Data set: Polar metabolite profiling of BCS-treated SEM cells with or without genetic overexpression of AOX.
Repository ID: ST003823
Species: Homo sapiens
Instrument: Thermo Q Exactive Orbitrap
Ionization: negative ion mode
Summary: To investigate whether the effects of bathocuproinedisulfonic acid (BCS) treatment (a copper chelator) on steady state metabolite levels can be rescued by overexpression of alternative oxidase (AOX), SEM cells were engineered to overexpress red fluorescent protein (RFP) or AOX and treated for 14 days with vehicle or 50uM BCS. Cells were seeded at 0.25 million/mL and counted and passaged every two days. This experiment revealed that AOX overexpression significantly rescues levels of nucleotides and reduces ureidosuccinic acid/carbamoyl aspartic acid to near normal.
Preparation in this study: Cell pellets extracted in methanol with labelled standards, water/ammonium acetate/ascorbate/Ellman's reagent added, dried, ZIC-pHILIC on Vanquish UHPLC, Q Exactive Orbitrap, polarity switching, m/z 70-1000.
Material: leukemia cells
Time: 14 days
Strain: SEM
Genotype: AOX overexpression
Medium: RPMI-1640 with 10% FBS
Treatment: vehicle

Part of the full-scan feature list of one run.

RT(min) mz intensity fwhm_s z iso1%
8.74 422.040 7.7e4 6 - -
8.74 221.082 6.9e4 10 - -
8.74 177.040 6.9e4 21 - -
8.74 354.057 6.4e4 6 - -
8.74 152.980 6.3e4 14 - -
8.74 228.205 6.1e4 18 - -
8.74 399.023 5.8e4 10 - -
8.74 464.991 5.5e4 30 1 19
8.76 241.144 6.4e4 29 - -
8.76 446.003 6.1e4 10 - -
8.76 80.965 6.1e5 32 - -
8.76 380.064 3.0e5 15 1 12
8.76 157.087 2.6e5 32 - -
8.76 151.040 2.2e5 33 - -
8.76 185.112 1.2e5 26 - -
8.76 199.097 9.5e4 29 - -
8.76 135.032 8.6e4 7 - -
8.76 198.060 6.0e4 12 - -
8.78 255.992 1.2e6 9 1 12
8.78 364.056 6.5e5 13 - -
8.78 430.009 3.8e5 9 - -
8.78 448.019 3.7e5 9 1 21
8.78 380.067 1.9e5 15 1 19
8.78 512.991 6.7e4 7 1 47
8.79 383.064 1.2e6 12 1 13
8.79 212.002 6.1e5 12 - -
8.79 382.080 4.6e5 13 1 14
8.79 163.073 4.1e5 13 - -
8.79 138.015 3.4e5 10 - -
8.79 382.066 2.8e5 18 - -
8.79 227.202 2.8e5 32 - -
8.79 426.070 1.8e5 3 - -
8.79 137.007 1.5e5 9 - -
8.79 121.012 1.2e5 9 - -
8.79 137.036 1.1e5 29 - -
8.79 173.045 9.4e4 20 - -
8.79 395.047 8.3e4 9 - -
8.79 363.073 8.1e4 12 - -
8.79 402.014 7.2e4 10 - -
8.79 191.010 7.0e4 7 - -
8.79 545.080 6.8e4 10 1 11
8.79 398.058 6.5e4 29 - -
8.79 362.054 5.9e4 4 - -
8.79 346.993 5.4e4 15 - -
8.81 281.248 1.2e5 24 1 18
8.81 279.233 5.5e4 12 - -
8.81 112.988 1.2e6 12 - -
8.81 353.053 3.1e5 15 - -
8.81 203.020 2.8e5 9 - -
8.81 364.069 2.3e5 15 - -
8.81 93.034 1.8e5 30 - -
8.81 348.029 1.3e5 11 - -
8.81 381.084 1.2e5 15 - -
8.81 197.996 1.2e5 6 - -
8.81 131.023 1.1e5 30 - -
8.81 198.986 9.4e4 27 - -
8.81 172.025 8.7e4 9 - -
8.81 431.010 6.7e4 7 - -
8.81 149.034 6.3e4 13 - -
8.81 362.040 6.2e4 4 - -
8.81 172.142 6.1e4 9 - -
8.81 213.149 5.8e4 26 - -
8.81 257.988 5.5e4 7 - -
8.83 265.056 2.0e5 13 - -
8.84 119.035 9.1e5 7 - -
8.84 401.057 7.3e5 31 1 15
8.84 245.030 2.9e5 13 - -
8.84 435.078 2.6e5 9 - -
8.84 154.062 2.4e5 15 - -
8.84 419.068 2.0e5 21 - -
8.84 159.066 1.3e5 48 - -
8.84 187.061 9.5e4 30 - -
8.84 144.030 9.4e4 30 - -
8.84 127.040 8.6e4 26 - -
8.84 413.057 8.2e4 6 - -
8.84 430.112 6.8e4 7 - -
8.84 242.176 6.7e4 33 - -
8.84 379.033 6.5e4 6 - -
8.86 347.026 5.8e5 24 - -
8.86 83.014 4.6e5 99 - -
8.86 448.122 1.2e5 9 1 13
8.86 197.978 1.1e5 18 - -
8.86 118.014 1.1e5 29 - -
8.86 149.009 9.2e4 29 - -
8.86 385.051 7.3e4 6 - -
8.86 275.092 6.6e4 13 - -
8.86 90.971 6.2e4 6 - -
8.86 409.062 6.1e4 9 - -
8.88 439.148 9.5e5 9 1 20
8.88 318.096 6.4e5 8 - -
8.89 171.006 1.2e6 9 - -
8.89 88.040 9.4e5 10 - -
8.89 102.020 5.6e5 32 - -
8.89 199.170 4.9e5 33 - -
8.89 92.047 3.4e5 7 - -
8.89 256.095 2.7e5 9 - -
8.89 95.980 2.2e5 32 - -
8.89 185.082 1.8e5 32 - -
8.89 242.080 1.5e5 9 - -
8.89 665.122 1.4e5 10 - -
8.89 383.986 1.3e5 10 - -
8.89 458.902 1.0e5 18 1 29
8.89 130.998 9.4e4 26 - -
8.89 292.072 8.4e4 9 - -
8.89 386.122 7.6e4 7 - -
8.89 211.134 7.0e4 7 - -
8.89 303.035 6.2e4 9 - -
8.91 349.058 1.0e6 6 1 10
8.91 348.062 2.5e5 6 - -
8.91 341.073 1.9e5 7 - -
8.91 327.034 7.1e4 6 - -
8.91 461.074 5.6e4 7 - -
8.91 119.035 1.3e6 7 - -
8.91 192.023 1.1e6 15 - -
8.91 115.076 7.5e5 33 - -
8.91 218.031 3.3e5 36 - -
8.91 210.034 2.2e5 10 - -
8.91 136.040 2.2e5 30 - -
8.91 116.983 1.9e5 12 - -
8.91 432.025 1.7e5 4 - -
8.91 347.043 1.3e5 4 - -
8.91 319.048 1.1e5 4 - -
8.91 129.030 9.4e4 30 - -
8.91 278.998 9.4e4 4 - -
8.91 363.055 8.6e4 3 - -
8.91 319.099 8.3e4 7 - -
8.91 397.062 8.2e4 7 - -
8.91 269.248 7.8e4 30 - -
8.91 395.051 7.8e4 4 - -
8.91 405.047 7.2e4 6 - -
8.91 431.120 7.1e4 4 - -
8.91 453.015 6.6e4 6 - -
8.91 529.084 6.4e4 4 - -
8.91 251.077 5.9e4 4 - -
8.91 225.149 5.8e4 12 - -
8.91 263.041 5.6e4 4 - -
8.91 288.917 5.4e4 22 - -
8.93 664.119 5.5e5 10 - -
8.93 389.034 1.6e5 4 - -
8.93 366.040 1.1e5 10 - -
8.93 615.184 1.1e5 7 - -
8.93 361.022 1.1e5 6 - -
8.93 409.009 7.8e4 9 - -
8.94 432.127 7.0e5 7 1 11
8.94 392.052 6.1e5 4 - -
8.94 390.048 4.4e5 4 - -
8.94 357.027 3.0e5 7 - -
8.94 339.057 2.2e5 6 - -
8.94 241.217 1.5e5 33 - -
8.94 286.919 1.5e5 10 - -
8.94 607.938 1.3e5 12 1 20
8.94 373.058 1.2e5 3 - -
8.94 335.078 1.1e5 4 - -
8.94 354.996 1.1e5 12 - -
8.94 321.014 1.1e5 4 - -
8.94 257.239 1.0e5 4 - -
8.94 515.230 9.9e4 29 - -
8.94 356.030 9.7e4 4 - -
8.94 372.066 9.4e4 4 - -
8.94 297.152 9.2e4 4 - -
8.94 389.052 8.9e4 6 - -
8.94 299.044 7.6e4 27 - -
8.95 365.036 1.2e6 7 - -
8.95 391.032 9.2e5 14 - -
8.95 436.025 8.4e4 38 - -
8.95 557.143 7.9e4 7 - -
8.95 438.022 6.5e4 37 - -
8.96 256.236 4.3e5 33 - -
8.96 220.179 3.5e5 4 - -
8.96 369.056 3.1e5 9 - -
8.96 381.110 2.5e5 4 - -
8.96 489.068 2.2e5 10 - -
8.96 391.068 2.0e5 4 - -
8.96 331.555 1.7e5 4 - -
8.96 343.042 1.6e5 7 - -
8.98 608.160 3.0e5 6 1 16
8.98 408.005 1.0e5 22 - -
8.98 501.216 8.9e4 35 1 28
8.98 457.089 6.3e4 19 - -
8.98 371.065 2.7e5 4 - -
8.98 454.155 2.6e5 4 - -
8.98 498.040 2.3e5 4 - -
9.00 499.050 1.1e5 9 - -
9.01 271.004 8.5e5 9 - -
9.01 301.043 5.9e5 9 - -
9.01 233.030 4.6e5 4 - -
9.03 302.035 1.0e5 13 - -
9.03 419.009 8.7e4 35 - -
9.03 321.080 5.9e4 13 - -
9.03 520.033 5.6e4 16 - -
9.03 322.021 9.6e5 14 1 6
9.03 249.022 4.8e5 9 - -
9.03 263.002 3.9e5 4 - -
9.03 381.981 3.3e5 4 - -
9.06 83.014 1.3e6 31 - -
9.06 73.029 9.5e5 15 - -
9.06 353.992 8.9e5 10 - -
9.06 88.012 6.7e5 10 - -
9.06 234.991 6.1e5 6 - -
9.06 407.012 5.8e5 15 - -
